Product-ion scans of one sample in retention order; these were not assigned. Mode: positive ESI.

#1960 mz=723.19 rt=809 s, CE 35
219.20 14
309.20 13
380.96 11
382.21 35
393.18 10
399.25 33
441.21 100
511.98 21
540.43 35
542.70 19
560.03 27
561.08 29
614.19 83
704.44 39
705.38 21
723.49 37

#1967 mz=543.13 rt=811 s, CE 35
363.13 49
371.10 5
381.11 100

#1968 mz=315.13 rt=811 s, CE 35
146.90 16
165.06 5
173.18 8
176.87 10
182.97 100
185.09 6
192.95 5
200.04 5
200.98 11
202.90 18
210.11 6
214.63 5
219.20 33
233.17 28
237.06 9
241.20 9
251.13 7
255.08 6
255.98 7
259.30 9
269.29 10
272.26 8
273.32 63
279.25 16
283.31 16
287.22 12
296.58 54
297.27 49

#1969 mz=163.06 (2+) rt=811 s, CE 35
84.87 6
96.91 8
98.80 5
102.79 9
106.88 3
114.90 5
116.85 100
126.86 14
134.86 29
144.91 67

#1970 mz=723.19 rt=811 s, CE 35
303.01 27
380.95 23
399.01 35
441.09 77
487.32 35
677.07 74
723.32 100

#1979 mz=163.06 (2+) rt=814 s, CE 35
80.92 2
84.85 6
96.89 7
98.96 3
102.98 4
106.97 3
114.86 6
116.85 100
126.92 11
134.87 31
144.86 65

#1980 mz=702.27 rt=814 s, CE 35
226.94 20
339.09 30
358.97 60
464.92 45
467.17 41
522.04 59
531.20 54
540.32 60
665.47 25
681.14 28
684.48 100
692.71 89

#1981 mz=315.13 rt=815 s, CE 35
141.13 11
153.00 11
160.96 17
173.14 8
183.19 28
188.99 10
191.15 11
192.84 13
199.45 10
213.07 28
215.22 11
219.04 26
228.83 8
237.21 20
243.37 26
252.21 9
253.27 11
255.16 100
257.00 9
269.08 56
271.38 13
273.20 59
279.14 42
286.25 11
287.29 46
296.61 35
297.32 80
298.15 32

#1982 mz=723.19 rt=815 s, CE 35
222.97 36
307.08 76
369.52 47
378.35 48
381.26 49
398.10 100
403.19 42
413.05 38
428.32 11
440.80 29
531.27 45
539.13 26
551.78 79
560.37 27
660.08 47
701.84 53

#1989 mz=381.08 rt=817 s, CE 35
200.99 100
219.01 58
291.15 5
335.30 4
362.87 3

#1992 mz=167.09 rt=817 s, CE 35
68.88 3
112.96 8
130.85 29
148.89 100

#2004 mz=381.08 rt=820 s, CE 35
145.24 3
200.98 100
219.06 75
225.01 2
236.98 7
254.91 2
259.04 5
284.16 4
289.36 4
363.01 9
371.85 5

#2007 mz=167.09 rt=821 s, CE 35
68.90 2
112.90 7
130.93 31
139.04 2
148.89 100

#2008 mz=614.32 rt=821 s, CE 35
272.16 6
362.08 6
442.26 2
443.18 100

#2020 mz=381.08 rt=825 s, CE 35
133.29 3
200.85 100
213.02 2
218.91 79
284.57 9
289.41 2
291.94 3
344.42 3
361.47 3
363.25 6

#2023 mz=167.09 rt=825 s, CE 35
68.80 3
112.91 9
130.86 34
148.87 100

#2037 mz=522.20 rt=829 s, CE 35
170.07 4
246.97 3
269.54 23
270.60 10
275.75 3
288.98 5
294.41 12
296.33 3
297.50 10
298.26 3
306.83 15
313.11 5
315.14 4
324.90 100
342.12 10
343.04 53
348.35 4
360.42 2
432.38 8
485.91 7
487.01 6
493.57 10
503.91 18

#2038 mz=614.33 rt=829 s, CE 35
307.48 2
361.99 5
443.17 100
443.89 7
450.95 3

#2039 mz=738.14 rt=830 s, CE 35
275.94 9
304.89 6
306.05 30
311.90 6
323.92 13
376.60 4
387.33 9
394.60 10
395.92 44
413.96 67
428.13 7
455.17 27
461.01 8
467.10 8
472.92 7
484.92 18
486.04 24
515.04 8
539.53 6
557.36 14
558.02 28
565.17 11
575.48 100
576.10 6
632.86 9
648.21 6
688.68 23
719.51 10

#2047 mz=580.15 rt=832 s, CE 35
183.84 3
220.95 6
237.98 100

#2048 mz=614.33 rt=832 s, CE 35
272.20 6
307.40 3
308.45 2
362.11 4
377.20 2
437.47 4
443.12 100
443.73 4
482.25 2
570.26 4
596.32 3

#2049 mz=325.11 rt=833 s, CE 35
126.96 4
128.07 2
145.91 3
162.94 3
163.92 5
213.03 4
215.12 3
230.02 3
233.06 3
235.95 2
254.03 3
260.08 28
268.24 19
269.21 100
270.16 59
270.78 2
271.94 8
289.69 24
290.30 13
298.43 2
299.05 3
308.00 39
317.00 3

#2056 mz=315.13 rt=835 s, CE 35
135.03 2
146.87 4
164.92 5
183.01 100
225.15 2
237.11 3
253.44 2
255.22 3
269.19 5
272.19 23
273.22 8
278.87 6
280.01 85
296.35 3
297.14 18
298.20 43

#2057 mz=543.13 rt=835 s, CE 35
363.18 2
381.10 100

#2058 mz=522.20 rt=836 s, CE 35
182.95 14
259.09 5
270.44 100
289.02 17
297.82 23
298.64 55
299.33 13
309.41 12
314.29 4
323.96 11
325.04 52
326.11 6
339.32 4
340.30 6
341.99 36
342.85 32
352.58 13
359.14 13
390.43 12
463.88 16
486.92 25
504.29 17

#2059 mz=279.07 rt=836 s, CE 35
84.85 5
88.83 3
96.90 18
98.94 8
108.92 13
126.94 39
134.94 7
144.93 41
162.94 6
196.98 3
215.01 3
225.03 2
232.95 8
243.04 13
260.98 100

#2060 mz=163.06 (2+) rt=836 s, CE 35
84.87 5
96.84 11
98.94 4
102.86 8
106.95 5
114.92 6
116.93 100
126.92 13
134.89 29
144.92 68

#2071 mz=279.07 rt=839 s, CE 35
84.92 5
88.95 3
96.88 16
98.96 7
108.91 9
126.94 40
134.83 6
144.88 34
162.95 4
196.90 3
224.90 3
232.93 8
243.00 12
260.99 100

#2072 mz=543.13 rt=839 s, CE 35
381.08 100

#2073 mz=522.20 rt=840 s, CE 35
174.20 5
182.93 18
260.99 12
270.53 19
271.30 19
289.13 12
296.50 24
297.30 17
298.43 48
299.46 30
302.31 10
307.66 11
325.08 100
335.27 12
342.79 51
353.67 7
486.55 21
504.68 68

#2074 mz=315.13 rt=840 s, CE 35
134.98 2
153.02 3
168.04 2
183.03 16
262.05 7
272.12 9
273.26 3
279.43 31
280.04 100
297.16 10
298.17 13

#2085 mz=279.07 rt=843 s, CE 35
84.92 4
88.89 2
96.89 14
98.90 4
108.93 9
126.95 29
134.90 6
144.92 28
162.96 4
197.02 2
224.83 3
232.82 8
242.92 15
260.97 100

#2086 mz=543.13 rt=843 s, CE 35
381.10 100

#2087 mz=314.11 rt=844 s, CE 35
134.85 2
260.95 3
278.96 100
296.00 11

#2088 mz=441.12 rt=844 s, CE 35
144.95 7
177.99 5
201.17 5
209.10 6
243.07 5
253.22 14
258.35 6
261.12 16
261.77 9
278.94 100
288.76 11
302.14 13
307.42 15
308.72 3
312.14 5
322.94 9
325.22 12
351.37 6
352.05 4
354.25 15
360.74 8
366.24 3
367.75 5
369.28 15
381.03 4
405.20 23
423.33 65
424.32 6

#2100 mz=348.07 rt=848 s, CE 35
118.92 5
135.91 100
330.25 2

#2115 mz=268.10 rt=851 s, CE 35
135.88 100

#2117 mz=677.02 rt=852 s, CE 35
286.20 34
308.15 24
319.04 14
333.04 22
344.79 17
348.28 16
352.20 18
381.10 16
382.30 39
415.60 17
423.20 25
441.12 24
453.18 20
495.20 17
512.99 51
514.39 90
515.15 100
543.19 67
543.94 34
584.00 17
585.29 25
586.30 44
587.32 71
611.66 35
633.57 18
644.14 13
658.21 90
659.12 29

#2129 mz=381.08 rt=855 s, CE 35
129.97 3
148.11 3
174.96 3
200.98 47
208.92 3
209.95 7
215.87 6
218.00 7
218.98 51
230.09 4
233.07 22
234.15 14
235.18 3
236.29 3
250.96 100
252.04 29
253.88 7
261.31 3
282.29 3
290.16 21
291.21 9
299.04 3
308.62 2
318.32 4
319.05 6
362.12 3
363.15 20
364.25 2

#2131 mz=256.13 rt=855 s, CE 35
85.90 3
96.97 12
98.91 10
113.93 25
123.90 6
154.98 100
209.99 3
212.15 4

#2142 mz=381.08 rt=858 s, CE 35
147.88 4
201.02 19
209.75 3
216.16 7
218.93 31
233.05 20
234.10 6
251.03 100
252.07 19
257.72 4
259.37 2
290.15 6
291.09 10
318.99 3
335.02 3
362.47 7
363.30 6

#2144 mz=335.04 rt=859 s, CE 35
122.94 28
129.95 6
133.87 7
156.05 6
156.95 12
172.89 55
185.17 4
190.00 4
195.33 6
200.98 100
209.20 6
219.16 30
229.18 7
244.07 10
245.11 7
259.07 4
261.11 15
274.38 9
275.30 14
288.17 11
289.08 29
293.25 4
298.41 5
299.25 4
307.00 10
316.31 30
317.21 89
325.71 19

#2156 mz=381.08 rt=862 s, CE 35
200.95 21
216.03 4
219.01 23
233.01 21
234.07 15
235.12 2
251.08 100
252.09 34
290.44 20
291.24 3
321.12 3
345.24 2
362.17 4
363.15 8

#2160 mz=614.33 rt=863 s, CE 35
272.13 2
305.58 3
307.46 4
365.22 3
434.16 5
435.37 2
436.04 3
443.24 100
452.17 4
453.36 4
485.22 5
539.30 4
596.38 3

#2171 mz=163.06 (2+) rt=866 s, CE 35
78.79 3
84.86 5
88.87 5
90.90 3
96.76 5
102.93 3
106.33 4
106.93 20
114.89 5
116.89 71
120.95 7
126.94 6
134.94 48
144.94 100
154.25 2

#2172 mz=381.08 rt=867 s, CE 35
147.99 4
186.03 3
200.98 8
201.96 19
204.21 5
216.60 3
218.01 11
219.02 8
219.99 17
234.07 8
234.93 17
235.99 16
251.04 11
252.06 13
253.09 100
290.96 5
291.91 12
352.09 4
364.22 19

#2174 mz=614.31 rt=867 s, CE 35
233.40 2
245.53 7
272.00 29
279.10 7
306.38 3
307.22 17
308.38 2
362.08 20
382.31 3
434.09 10
436.16 2
443.19 100
451.83 18
479.82 10
485.45 12
552.25 4
569.52 8
578.41 4
596.15 17
597.15 7

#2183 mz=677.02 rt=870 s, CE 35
306.38 5
307.13 5
319.99 4
332.62 18
365.20 16
367.16 8
394.20 3
395.18 11
405.01 6
439.37 24
440.88 9
495.05 100
496.93 4
514.67 39
515.34 6
526.78 13
543.30 19
544.41 12
568.81 7
659.43 9

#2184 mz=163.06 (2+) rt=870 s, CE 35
84.95 9
88.88 6
96.89 9
98.98 3
102.91 5
106.94 15
114.90 9
116.94 89
118.96 2
120.94 2
126.94 15
134.91 36
144.93 100

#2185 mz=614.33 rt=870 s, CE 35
219.11 3
275.88 2
434.10 7
436.14 4
443.21 100
451.76 4
452.37 6
480.14 3
485.18 13
498.52 4
569.29 3
596.02 4

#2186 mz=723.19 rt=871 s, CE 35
338.70 30
381.23 44
427.32 55
501.14 37
561.40 100
584.86 28
633.12 37
676.93 19
723.48 98

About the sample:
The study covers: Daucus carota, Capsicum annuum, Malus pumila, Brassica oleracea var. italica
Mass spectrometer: LTQ-FT (Thermo Fisher Scientific)
Sample: tissue: fruit; isolate: KDRI2022_SE62_KP001; organism: Malus pumila
Study: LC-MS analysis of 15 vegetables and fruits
